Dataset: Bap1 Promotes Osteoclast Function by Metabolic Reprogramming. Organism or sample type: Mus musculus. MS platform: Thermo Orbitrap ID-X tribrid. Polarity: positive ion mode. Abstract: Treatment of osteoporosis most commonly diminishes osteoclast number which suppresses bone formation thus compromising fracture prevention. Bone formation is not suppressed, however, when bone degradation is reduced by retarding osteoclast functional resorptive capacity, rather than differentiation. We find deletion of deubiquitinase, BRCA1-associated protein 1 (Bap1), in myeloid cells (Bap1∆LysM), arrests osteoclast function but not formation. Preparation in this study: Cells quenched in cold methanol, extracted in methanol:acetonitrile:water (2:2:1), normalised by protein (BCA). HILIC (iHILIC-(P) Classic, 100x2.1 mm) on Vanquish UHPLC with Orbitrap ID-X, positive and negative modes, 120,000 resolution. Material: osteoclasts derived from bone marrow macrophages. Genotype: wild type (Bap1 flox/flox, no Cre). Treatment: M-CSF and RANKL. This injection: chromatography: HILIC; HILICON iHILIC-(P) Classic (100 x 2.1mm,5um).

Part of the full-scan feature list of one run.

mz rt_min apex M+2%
151.061 0.59 8.8e3 -
94.053 0.59 7.1e3 -
180.102 0.59 7.0e3 -
194.104 0.59 6.7e3 -
374.217 0.59 5.6e3 -
129.077 0.62 9.5e3 -
237.149 0.62 7.5e3 -
301.165 0.62 5.9e3 -
231.143 0.62 5.7e3 -
102.128 0.65 6.6e4 -
198.149 0.65 2.7e4 -
122.081 0.65 2.4e4 -
195.123 0.65 1.9e4 -
302.196 0.65 7.3e3 -
125.060 0.65 6.4e3 -
141.113 0.68 6.9e4 -
104.037 0.68 4.8e4 -
214.144 0.68 2.5e4 -
329.157 0.68 1.1e4 -
152.107 0.68 1.0e4 -
188.070 0.68 8.1e3 -
144.984 0.68 7.4e3 -
131.048 0.68 7.1e3 -
308.091 0.68 6.7e3 -
155.082 0.68 6.6e3 -
136.062 0.71 8.2e4 -
125.071 0.71 7.5e4 -
176.093 0.71 5.5e4 -
202.180 0.71 3.6e4 -
95.060 0.71 3.4e4 -
124.076 0.71 2.7e4 -
116.143 0.71 2.6e4 -
143.082 0.71 1.1e4 -
116.037 0.71 9.5e3 -
300.202 0.71 7.6e3 -
107.086 0.71 6.7e3 -
123.080 0.75 8.4e4 -
81.045 0.75 5.6e4 -
133.063 0.75 3.6e4 -
92.039 0.75 8.8e3 -
92.032 0.75 5.7e3 -
99.044 0.78 1.3e4 -
153.091 0.78 1.1e4 -
295.190 0.78 8.3e3 -
400.244 0.81 2.9e4 -
797.532 0.81 2.1e4 -
336.202 0.81 1.9e4 -
139.075 0.81 1.4e4 -
95.086 0.81 1.4e4 -
141.091 0.81 1.3e4 -
159.113 0.81 1.1e4 -
475.297 0.83 2.1e5 -
385.274 0.83 2.0e5 -
864.573 0.83 2.0e5 27
813.575 0.83 2.0e5 75
816.574 0.83 1.6e5 22
837.574 0.83 1.3e5 -
770.552 0.83 1.3e5 -
796.568 0.83 1.2e5 -
387.289 0.83 1.1e5 -
764.543 0.83 1.1e5 -
811.559 0.83 1.1e5 -
858.528 0.83 9.7e4 -
839.590 0.83 9.4e4 -
821.581 0.83 9.2e4 -
361.274 0.83 7.9e4 -
835.560 0.83 6.1e4 -
821.533 0.83 5.8e4 -
819.566 0.83 5.5e4 -
783.565 0.83 5.5e4 -
809.544 0.83 4.4e4 -
867.517 0.83 3.5e4 -
807.564 0.83 3.4e4 -
337.274 0.83 3.3e4 -
850.559 0.83 3.2e4 -
424.363 0.83 2.2e4 -
383.218 0.83 1.4e4 -
339.289 0.86 1.7e5 -
344.262 0.86 1.6e5 -
363.220 0.86 1.4e5 -
557.287 0.86 1.3e5 -
575.309 0.86 9.9e4 -
372.293 0.86 9.7e4 -
834.528 0.86 9.6e4 -
316.231 0.86 9.3e4 -
762.528 0.86 7.7e4 -
627.535 0.86 7.3e4 -
824.544 0.86 6.9e4 -
530.288 0.86 6.6e4 -
493.292 0.86 6.5e4 -
547.314 0.86 6.1e4 -
342.246 0.86 5.5e4 -
512.277 0.86 4.9e4 -
132.056 0.86 4.4e4 -
625.519 0.86 3.6e4 -
93.173 0.86 2.1e4 -
810.528 0.89 1.6e5 -
876.559 0.89 1.6e5 -
511.303 0.89 1.4e5 -
452.221 0.89 1.2e5 -
